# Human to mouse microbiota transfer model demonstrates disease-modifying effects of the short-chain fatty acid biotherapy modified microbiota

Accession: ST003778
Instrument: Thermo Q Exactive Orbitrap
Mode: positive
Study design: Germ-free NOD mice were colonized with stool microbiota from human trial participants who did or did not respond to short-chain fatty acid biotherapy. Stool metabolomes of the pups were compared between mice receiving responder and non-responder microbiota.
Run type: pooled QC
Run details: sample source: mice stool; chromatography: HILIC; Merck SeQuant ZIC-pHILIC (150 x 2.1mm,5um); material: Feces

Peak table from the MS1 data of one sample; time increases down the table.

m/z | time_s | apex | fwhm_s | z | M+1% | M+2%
345.225 | 725 | 1.3e6 | 21 | - | - | -
168.066 | 726 | 4.8e6 | 15 | - | - | -
218.139 | 726 | 1.6e6 | 32 | - | - | -
363.141 | 727 | 5.0e6 | 17 | 1 | 18 | -
279.129 | 727 | 1.7e6 | 21 | - | - | -
204.124 | 728 | 5.9e6 | 25 | - | - | -
213.124 | 728 | 4.6e6 | 29 | - | - | -
159.077 | 728 | 3.6e6 | 19 | - | - | -
325.101 | 728 | 1.4e6 | 23 | - | - | -
260.197 | 729 | 5.4e6 | 30 | - | - | -
187.072 | 729 | 4.5e6 | 15 | - | - | -
235.108 | 729 | 1.8e6 | 7 | - | - | -
310.114 | 729 | 1.4e6 | 18 | - | - | -
287.160 | 730 | 2.1e6 | 15 | - | - | -
228.033 | 730 | 1.9e6 | 25 | - | - | -
246.061 | 730 | 1.2e6 | 12 | - | - | -
338.144 | 730 | 1.2e6 | 34 | - | - | -
242.114 | 731 | 4.8e6 | 45 | - | - | -
196.061 | 731 | 4.1e6 | 19 | - | - | -
374.041 | 731 | 1.7e6 | 11 | - | - | -
261.108 | 731 | 1.4e6 | 52 | - | - | -
301.152 | 731 | 1.3e6 | 25 | - | - | -
319.133 | 732 | 1.8e6 | 27 | - | - | -
203.053 | 732 | 1.7e6 | 25 | - | - | -
302.122 | 732 | 1.2e6 | 15 | - | - | -
164.046 | 733 | 1.4e6 | 16 | - | - | -
303.155 | 733 | 1.3e6 | 42 | - | - | -
181.098 | 733 | 1.3e6 | 16 | - | - | -
211.145 | 733 | 1.2e6 | 18 | - | - | -
316.152 | 733 | 1.2e6 | 60 | - | - | -
297.103 | 734 | 3.6e6 | 23 | - | - | -
347.095 | 734 | 2.8e6 | 36 | - | - | -
318.081 | 734 | 2.0e6 | 22 | - | - | -
141.066 | 734 | 1.8e6 | 15 | - | - | -
421.182 | 734 | 1.4e6 | 18 | - | - | -
203.103 | 734 | 5.1e6 | 23 | - | - | -
399.178 | 734 | 2.8e6 | 25 | - | - | -
404.165 | 734 | 1.3e6 | 45 | - | - | -
397.136 | 735 | 4.1e6 | 18 | 1 | 42 | -
271.141 | 735 | 3.7e6 | 17 | - | - | -
147.077 | 735 | 1.8e6 | 15 | - | - | -
348.142 | 735 | 1.3e6 | 25 | - | - | -
341.147 | 736 | 2.1e6 | 14 | - | - | -
254.150 | 737 | 3.0e6 | 14 | - | - | -
411.057 | 737 | 1.7e6 | 17 | - | - | -
273.119 | 737 | 1.1e6 | 11 | - | - | -
336.164 | 738 | 2.9e6 | 15 | - | - | -
425.177 | 738 | 2.1e6 | 15 | - | - | -
323.125 | 738 | 1.1e6 | 19 | - | - | -
341.169 | 738 | 1.1e6 | 32 | - | - | -
339.154 | 739 | 3.0e6 | 21 | - | - | -
280.105 | 739 | 2.6e6 | 37 | - | - | -
340.162 | 739 | 2.1e6 | 16 | - | - | -
383.043 | 739 | 1.5e6 | 22 | - | - | -
346.162 | 739 | 1.5e6 | 12 | - | - | -
388.256 | 740 | 3.3e6 | 18 | - | - | -
203.140 | 740 | 3.2e6 | 15 | - | - | -
194.103 | 740 | 1.7e6 | 20 | - | - | -
207.098 | 740 | 1.2e6 | 35 | - | - | -
274.140 | 741 | 3.6e6 | 17 | - | - | -
360.165 | 741 | 3.2e6 | 33 | - | - | -
374.239 | 741 | 2.6e6 | 25 | - | - | -
465.210 | 741 | 1.4e6 | 35 | - | - | -
332.170 | 741 | 1.3e6 | 26 | - | - | -
168.069 | 741 | 1.3e6 | 8 | - | - | -
269.150 | 741 | 1.2e6 | 22 | - | - | -
492.169 | 741 | 1.2e6 | 20 | - | - | -
195.077 | 741 | 1.1e6 | 22 | - | - | -
241.130 | 742 | 5.9e6 | 16 | 1 | 8 | -
409.182 | 742 | 5.7e6 | 13 | 1 | 19 | -
257.113 | 742 | 2.4e6 | 24 | - | - | -
245.150 | 742 | 2.0e6 | 24 | - | - | -
442.192 | 742 | 1.5e6 | 19 | - | - | -
410.165 | 743 | 2.2e6 | 31 | - | - | -
291.119 | 743 | 1.9e6 | 27 | - | - | -
222.077 | 743 | 1.3e6 | 26 | - | - | -
452.177 | 743 | 1.3e6 | 58 | - | - | -
330.132 | 743 | 1.1e6 | 23 | - | - | -
357.179 | 743 | 5.0e6 | 24 | 1 | 22 | -
371.143 | 743 | 2.9e6 | 35 | - | - | -
288.190 | 743 | 2.6e6 | 12 | - | - | -
315.088 | 743 | 2.2e6 | 23 | - | - | -
328.138 | 743 | 2.0e6 | 16 | - | - | -
372.144 | 743 | 1.5e6 | 11 | - | - | -
355.162 | 743 | 1.4e6 | 25 | - | - | -
248.150 | 743 | 1.3e6 | 20 | - | - | -
247.140 | 744 | 2.0e6 | 17 | - | - | -
304.103 | 744 | 2.0e6 | 55 | - | - | -
513.101 | 744 | 1.8e6 | 15 | - | - | -
211.107 | 744 | 1.3e6 | 19 | - | - | -
313.153 | 744 | 1.1e6 | 9 | - | - | -
530.128 | 744 | 1.1e6 | 15 | - | - | -
241.155 | 745 | 3.0e6 | 16 | - | - | -
193.090 | 745 | 2.9e6 | 21 | - | - | -
309.130 | 745 | 1.1e6 | 21 | - | - | -
256.093 | 746 | 5.6e6 | 22 | - | - | -
224.128 | 746 | 1.9e6 | 20 | - | - | -
275.160 | 746 | 1.5e6 | 19 | - | - | -
425.240 | 747 | 3.1e6 | 15 | - | - | -
403.183 | 747 | 2.5e6 | 43 | - | - | -
345.129 | 747 | 2.0e6 | 34 | - | - | -
206.066 | 747 | 2.0e6 | 16 | - | - | -
413.155 | 747 | 1.9e6 | 24 | - | - | -
295.092 | 747 | 1.4e6 | 20 | - | - | -
173.056 | 747 | 1.2e6 | 20 | - | - | -
389.239 | 747 | 1.1e6 | 25 | - | - | -
214.072 | 748 | 3.2e6 | 63 | - | - | -
262.092 | 748 | 2.1e6 | 28 | - | - | -
334.125 | 748 | 1.4e6 | 61 | - | - | -
430.194 | 748 | 1.2e6 | 35 | - | - | -
216.123 | 749 | 3.5e6 | 18 | - | - | -
208.118 | 750 | 4.9e6 | 20 | - | - | -
345.165 | 750 | 2.1e6 | 31 | - | - | -
222.134 | 750 | 2.0e6 | 15 | - | - | -
314.172 | 750 | 1.5e6 | 15 | - | - | -
306.156 | 750 | 1.2e6 | 43 | - | - | -
343.163 | 751 | 4.8e6 | 17 | - | - | -
253.155 | 751 | 2.8e6 | 15 | - | - | -
323.160 | 751 | 1.6e6 | 16 | - | - | -
348.127 | 751 | 1.3e6 | 23 | - | - | -
329.183 | 751 | 1.3e6 | 29 | - | - | -
368.218 | 751 | 1.1e6 | 18 | - | - | -
116.062 | 752 | 4.5e6 | 7 | - | - | -
327.116 | 752 | 4.4e6 | 41 | - | - | -
148.097 | 752 | 3.6e6 | 21 | - | - | -
180.102 | 752 | 2.0e6 | 11 | - | - | -
307.093 | 752 | 1.6e6 | 20 | - | - | -
366.131 | 752 | 1.5e6 | 23 | - | - | -
353.171 | 752 | 1.3e6 | 27 | - | - | -
402.150 | 752 | 1.2e6 | 25 | - | - | -
244.129 | 753 | 3.9e6 | 25 | - | - | -
361.209 | 753 | 1.3e6 | 27 | - | - | -
348.193 | 753 | 1.2e6 | 14 | - | - | -
116.082 | 753 | 5.1e6 | 5 | - | - | -
373.209 | 753 | 1.2e6 | 16 | - | - | -
220.170 | 753 | 1.1e6 | 31 | - | - | -
116.037 | 754 | 2.4e6 | 12 | - | - | -
359.162 | 754 | 1.6e6 | 11 | - | - | -
389.167 | 754 | 1.3e6 | 12 | - | - | -
382.168 | 754 | 1.1e6 | 5 | - | - | -
302.136 | 755 | 5.8e6 | 35 | 1 | 16 | -
367.150 | 755 | 2.1e6 | 27 | - | - | -
427.245 | 755 | 1.7e6 | 15 | - | - | -
368.155 | 755 | 1.5e6 | 43 | - | - | -
234.145 | 755 | 1.2e6 | 19 | - | - | -
117.068 | 756 | 4.8e6 | 15 | - | - | -
116.102 | 756 | 2.8e6 | 5 | - | - | -
271.101 | 756 | 2.0e6 | 21 | - | - | -
565.156 | 756 | 2.0e6 | 24 | - | - | -
116.052 | 756 | 1.4e6 | 6 | - | - | -
132.066 | 756 | 1.2e6 | 12 | - | - | -
339.118 | 756 | 1.1e6 | 34 | - | - | -
238.092 | 756 | 1.1e6 | 27 | - | - | -
379.171 | 757 | 2.9e6 | 22 | - | - | -
259.165 | 757 | 1.5e6 | 19 | - | - | -
185.087 | 757 | 1.1e6 | 10 | - | - | -
322.188 | 758 | 3.3e6 | 22 | - | - | -
327.157 | 758 | 2.5e6 | 23 | - | - | -
116.090 | 758 | 1.9e6 | 6 | - | - | -
316.101 | 758 | 1.5e6 | 31 | - | - | -
162.055 | 759 | 4.7e6 | 17 | - | - | -
176.128 | 759 | 4.4e6 | 15 | - | - | -
224.056 | 759 | 3.9e6 | 15 | - | - | -
247.166 | 759 | 1.9e6 | 22 | - | - | -
149.087 | 759 | 1.1e6 | 11 | - | - | -
428.141 | 760 | 5.8e6 | 21 | - | - | -
200.176 | 760 | 3.6e6 | 22 | - | - | -
173.092 | 760 | 3.5e6 | 32 | - | - | -
407.105 | 760 | 1.8e6 | 55 | - | - | -
701.493 | 760 | 1.7e6 | 55 | - | - | -
246.038 | 760 | 1.2e6 | 11 | - | - | -
374.156 | 760 | 1.1e6 | 15 | - | - | -
340.124 | 761 | 1.1e6 | 29 | - | - | -
310.150 | 762 | 4.8e6 | 22 | - | - | -
219.134 | 762 | 2.7e6 | 22 | - | - | -
390.188 | 762 | 2.3e6 | 14 | - | - | -
383.154 | 762 | 1.7e6 | 23 | - | - | -
217.155 | 762 | 1.2e6 | 20 | - | - | -
121.081 | 762 | 1.1e6 | 7 | - | - | -
268.093 | 763 | 4.8e6 | 42 | - | - | -
299.136 | 763 | 4.4e6 | 18 | - | - | -
287.133 | 763 | 1.7e6 | 10 | - | - | -
386.166 | 763 | 1.5e6 | 26 | - | - | -
215.103 | 763 | 4.3e6 | 17 | - | - | -
340.187 | 763 | 3.5e6 | 15 | 1 | 24 | -
230.077 | 763 | 2.7e6 | 15 | - | - | -
116.039 | 763 | 2.5e6 | 12 | - | - | -
240.108 | 763 | 2.1e6 | 24 | - | - | -
333.178 | 763 | 1.9e6 | 12 | - | - | -
375.139 | 764 | 3.6e6 | 24 | 1 | 23 | -
259.092 | 764 | 2.7e6 | 29 | - | - | -
214.119 | 764 | 2.1e6 | 34 | - | - | -
175.060 | 764 | 1.9e6 | 22 | - | - | -
247.058 | 764 | 1.6e6 | 18 | - | - | -
278.154 | 764 | 1.5e6 | 15 | - | - | -
363.177 | 765 | 1.7e6 | 28 | - | - | -
347.229 | 765 | 1.5e6 | 15 | - | - | -
421.164 | 765 | 1.3e6 | 5 | - | - | -
289.139 | 766 | 3.8e6 | 27 | - | - | -
245.114 | 766 | 3.6e6 | 66 | - | - | -
255.107 | 766 | 3.5e6 | 39 | - | - | -
366.177 | 766 | 1.6e6 | 14 | - | - | -
422.166 | 766 | 1.1e6 | 6 | - | - | -
381.165 | 767 | 1.6e6 | 22 | - | - | -
308.161 | 767 | 1.3e6 | 15 | - | - | -
240.135 | 767 | 1.3e6 | 23 | - | - | -
442.192 | 767 | 1.1e6 | 14 | - | - | -
180.087 | 768 | 5.5e6 | 15 | - | - | -
116.087 | 768 | 2.6e6 | 7 | - | - | -
210.098 | 768 | 2.0e6 | 15 | - | - | -
390.107 | 768 | 1.5e6 | 9 | - | - | -
257.137 | 768 | 1.4e6 | 24 | - | - | -
172.072 | 768 | 1.3e6 | 25 | - | - | -
432.172 | 768 | 1.1e6 | 12 | - | - | -
298.115 | 769 | 3.7e6 | 24 | - | - | -
210.113 | 769 | 3.0e6 | 20 | - | - | -
365.174 | 769 | 2.7e6 | 15 | - | - | -
337.162 | 769 | 2.6e6 | 19 | - | - | -
472.281 | 769 | 2.5e6 | 44 | - | - | -
398.156 | 769 | 2.0e6 | 15 | - | - | -
387.176 | 769 | 1.6e6 | 10 | - | - | -
215.053 | 769 | 1.6e6 | 18 | - | - | -
289.207 | 769 | 1.5e6 | 15 | - | - | -
439.188 | 769 | 1.5e6 | 68 | - | - | -
357.141 | 769 | 1.4e6 | 43 | - | - | -
465.210 | 769 | 1.3e6 | 13 | - | - | -
169.028 | 769 | 1.1e6 | 11 | - | - | -
189.087 | 770 | 4.4e6 | 17 | - | - | -
233.113 | 770 | 4.2e6 | 24 | - | - | -
331.150 | 770 | 1.6e6 | 23 | - | - | -
359.158 | 770 | 1.2e6 | 9 | - | - | -
382.169 | 770 | 1.2e6 | 15 | - | - | -
243.097 | 770 | 1.2e6 | 22 | - | - | -
186.113 | 771 | 2.2e6 | 17 | - | - | -
267.098 | 771 | 1.8e6 | 16 | - | - | -
375.177 | 771 | 1.5e6 | 30 | - | - | -
281.635 | 771 | 1.3e6 | 17 | - | - | -
234.078 | 771 | 1.2e6 | 93 | - | - | -
256.118 | 772 | 2.9e6 | 18 | - | - | -
143.082 | 772 | 2.5e6 | 15 | - | - | -
331.114 | 772 | 2.1e6 | 20 | - | - | -
125.043 | 772 | 1.9e6 | 13 | - | - | -
248.124 | 772 | 1.7e6 | 20 | - | - | -
176.603 | 772 | 1.6e6 | 15 | - | - | -
476.236 | 772 | 1.6e6 | 18 | - | - | -
344.134 | 772 | 1.6e6 | 30 | - | - | -
159.096 | 772 | 1.4e6 | 17 | - | - | -
245.063 | 772 | 1.4e6 | 9 | - | - | -
393.187 | 772 | 1.1e6 | 14 | - | - | -
261.200 | 772 | 1.1e6 | 13 | - | - | -
391.187 | 773 | 2.8e6 | 20 | - | - | -
425.240 | 773 | 2.0e6 | 15 | - | - | -
418.197 | 773 | 1.7e6 | 44 | - | - | -
427.184 | 773 | 1.3e6 | 28 | - | - | -
226.082 | 773 | 2.1e6 | 12 | - | - | -
184.072 | 773 | 1.6e6 | 10 | - | - | -
344.193 | 773 | 1.5e6 | 17 | - | - | -
347.181 | 773 | 1.4e6 | 20 | - | - | -
396.187 | 773 | 1.2e6 | 16 | - | - | -
417.188 | 773 | 1.1e6 | 14 | - | - | -
160.108 | 774 | 5.9e6 | 6 | - | - | -
292.139 | 774 | 3.0e6 | 44 | - | - | -
165.095 | 774 | 2.5e6 | 14 | - | - | -
250.093 | 774 | 1.7e6 | 26 | - | - | -
330.117 | 774 | 1.3e6 | 28 | - | - | -
160.076 | 774 | 1.2e6 | 6 | - | - | -
227.139 | 774 | 1.1e6 | 25 | - | - | -
160.116 | 775 | 3.9e6 | 11 | - | - | -
174.087 | 775 | 3.3e6 | 14 | - | - | -
470.187 | 775 | 3.3e6 | 39 | - | - | -
317.219 | 775 | 3.2e6 | 16 | - | - | -
306.138 | 775 | 3.2e6 | 42 | - | - | -
104.071 | 775 | 2.5e6 | 16 | - | - | -
332.193 | 775 | 1.7e6 | 21 | - | - | -
352.160 | 775 | 1.3e6 | 25 | - | - | -
329.134 | 775 | 1.1e6 | 7 | - | - | -
175.080 | 776 | 2.8e6 | 20 | - | - | -
265.112 | 776 | 2.3e6 | 24 | - | - | -
319.162 | 776 | 2.2e6 | 15 | - | - | -
399.179 | 776 | 1.6e6 | 15 | - | - | -
341.134 | 776 | 1.4e6 | 65 | - | - | -
161.131 | 777 | 4.2e6 | 14 | - | - | -
269.113 | 777 | 3.5e6 | 21 | - | - | -
356.156 | 777 | 1.7e6 | 14 | - | - | -
261.108 | 777 | 1.6e6 | 24 | - | - | -
303.155 | 777 | 1.6e6 | 22 | - | - | -
314.208 | 777 | 1.4e6 | 44 | - | - | -
238.129 | 777 | 1.1e6 | 7 | - | - | -
218.139 | 778 | 2.9e6 | 26 | - | - | -
129.102 | 778 | 2.2e6 | 17 | - | - | -
321.129 | 778 | 1.9e6 | 20 | - | - | -
289.091 | 778 | 1.4e6 | 32 | - | - | -
324.068 | 778 | 1.2e6 | 15 | - | - | -
196.059 | 778 | 1.2e6 | 15 | - | - | -
492.170 | 779 | 2.7e6 | 19 | - | - | -
160.083 | 779 | 2.1e6 | 9 | - | - | -
452.176 | 779 | 1.2e6 | 38 | - | - | -
350.096 | 779 | 1.2e6 | 18 | - | - | -
329.171 | 780 | 1.6e6 | 22 | - | - | -
345.046 | 780 | 1.5e6 | 12 | - | - | -
207.077 | 780 | 1.4e6 | 16 | - | - | -
332.147 | 780 | 1.2e6 | 15 | - | - | -
192.139 | 780 | 1.1e6 | 6 | - | - | -
367.150 | 780 | 1.1e6 | 25 | - | - | -
347.124 | 781 | 3.6e6 | 32 | - | - | -
275.136 | 781 | 3.2e6 | 18 | - | - | -
203.103 | 781 | 3.1e6 | 23 | - | - | -
161.092 | 781 | 3.1e6 | 16 | - | - | -
411.224 | 781 | 2.4e6 | 26 | - | - | -
119.049 | 781 | 1.8e6 | 15 | - | - | -
237.097 | 781 | 1.6e6 | 17 | - | - | -
254.124 | 781 | 1.4e6 | 47 | - | - | -
400.173 | 781 | 1.3e6 | 31 | - | - | -
400.217 | 781 | 1.3e6 | 16 | - | - | -
260.088 | 781 | 1.2e6 | 15 | - | - | -
355.150 | 781 | 1.2e6 | 30 | - | - | -
206.086 | 781 | 1.1e6 | 24 | - | - | -
183.077 | 781 | 1.1e6 | 21 | - | - | -
123.044 | 782 | 3.0e6 | 17 | - | - | -
88.076 | 782 | 1.1e6 | 18 | - | - | -
209.129 | 782 | 1.1e6 | 17 | - | - | -
341.170 | 782 | 1.1e6 | 18 | - | - | -
160.111 | 783 | 5.5e6 | 12 | - | - | -
434.166 | 783 | 1.8e6 | 21 | - | - | -
147.077 | 783 | 1.7e6 | 26 | - | - | -
234.109 | 783 | 1.4e6 | 29 | - | - | -
289.152 | 783 | 1.3e6 | 18 | - | - | -
147.115 | 783 | 1.2e6 | 15 | - | - | -
291.139 | 783 | 1.2e6 | 41 | - | - | -
231.146 | 783 | 5.7e6 | 15 | - | - | -
348.144 | 783 | 1.8e6 | 17 | - | - | -
100.076 | 783 | 1.3e6 | 25 | - | - | -
405.162 | 783 | 1.1e6 | 7 | - | - | -
282.120 | 784 | 5.7e6 | 25 | - | - | -
192.109 | 784 | 4.5e6 | 16 | - | - | -
277.090 | 784 | 4.4e6 | 21 | - | - | -
297.119 | 784 | 1.4e6 | 41 | - | - | -
298.101 | 784 | 1.1e6 | 21 | - | - | -
188.103 | 785 | 3.3e6 | 23 | - | - | -
204.098 | 785 | 1.9e6 | 22 | - | - | -
365.202 | 785 | 1.7e6 | 17 | - | - | -
335.135 | 785 | 1.5e6 | 31 | - | - | -
564.213 | 785 | 1.1e6 | 13 | - | - | -
253.119 | 785 | 1.1e6 | 28 | - | - | -
202.108 | 786 | 3.0e6 | 34 | - | - | -
343.163 | 786 | 1.1e6 | 19 | - | - | -
147.044 | 787 | 1.6e6 | 19 | - | - | -
144.102 | 787 | 1.2e6 | 15 | - | - | -
381.166 | 787 | 1.1e6 | 23 | - | - | -
302.087 | 788 | 1.8e6 | 25 | - | - | -
345.179 | 788 | 1.5e6 | 16 | - | - | -
409.182 | 788 | 1.2e6 | 14 | - | - | -
385.172 | 788 | 1.1e6 | 26 | - | - | -
167.034 | 788 | 1.1e6 | 12 | - | - | -
260.149 | 789 | 2.6e6 | 14 | - | - | -
296.135 | 789 | 1.9e6 | 82 | - | - | -
188.092 | 789 | 1.9e6 | 32 | - | - | -
244.118 | 790 | 2.1e6 | 20 | - | - | -
216.087 | 791 | 5.5e6 | 45 | - | - | -
198.077 | 791 | 3.3e6 | 43 | - | - | -
282.154 | 791 | 2.0e6 | 11 | - | - | -
415.172 | 791 | 1.6e6 | 24 | - | - | -
259.140 | 791 | 1.2e6 | 16 | - | - | -
172.067 | 792 | 2.1e6 | 15 | - | - | -
186.077 | 792 | 1.7e6 | 66 | - | - | -
430.157 | 792 | 1.3e6 | 27 | - | - | -
188.036 | 792 | 1.1e6 | 17 | - | - | -
300.120 | 792 | 1.1e6 | 32 | - | - | -
274.188 | 793 | 5.3e6 | 17 | 1 | 20 | -
390.107 | 793 | 3.1e6 | 18 | - | - | -
201.087 | 793 | 2.8e6 | 43 | - | - | -
176.111 | 793 | 1.1e6 | 21 | - | - | -
408.118 | 793 | 2.7e6 | 16 | - | - | -
180.078 | 793 | 1.4e6 | 15 | - | - | -
206.139 | 793 | 1.1e6 | 15 | - | - | -
313.115 | 793 | 1.1e6 | 17 | - | - | -
231.098 | 794 | 3.1e6 | 68 | - | - | -
239.151 | 794 | 1.9e6 | 14 | - | - | -
197.091 | 794 | 1.1e6 | 17 | - | - | -
287.124 | 795 | 5.6e6 | 29 | - | - | -
256.093 | 795 | 2.4e6 | 28 | - | - | -
301.103 | 795 | 2.4e6 | 24 | - | - | -
246.061 | 795 | 1.3e6 | 11 | - | - | -
286.176 | 796 | 2.0e6 | 13 | - | - | -
280.212 | 796 | 1.2e6 | 28 | - | - | -
190.119 | 797 | 4.7e6 | 14 | - | - | -
374.240 | 797 | 2.7e6 | 20 | - | - | -
340.187 | 797 | 1.1e6 | 24 | - | - | -
217.155 | 798 | 1.7e6 | 22 | - | - | -
329.147 | 798 | 1.7e6 | 18 | - | - | -
194.103 | 799 | 4.3e6 | 26 | - | - | -
301.152 | 799 | 2.6e6 | 23 | - | - | -
321.148 | 799 | 2.0e6 | 39 | - | - | -
387.188 | 799 | 1.6e6 | 40 | - | - | -
290.150 | 799 | 1.2e6 | 16 | - | - | -
267.135 | 800 | 4.6e6 | 25 | 1 | 16 | -
362.144 | 800 | 2.1e6 | 26 | - | - | -
357.141 | 800 | 1.1e6 | 30 | - | - | -
246.182 | 801 | 5.4e6 | 17 | - | - | -
337.137 | 801 | 4.0e6 | 16 | - | - | -
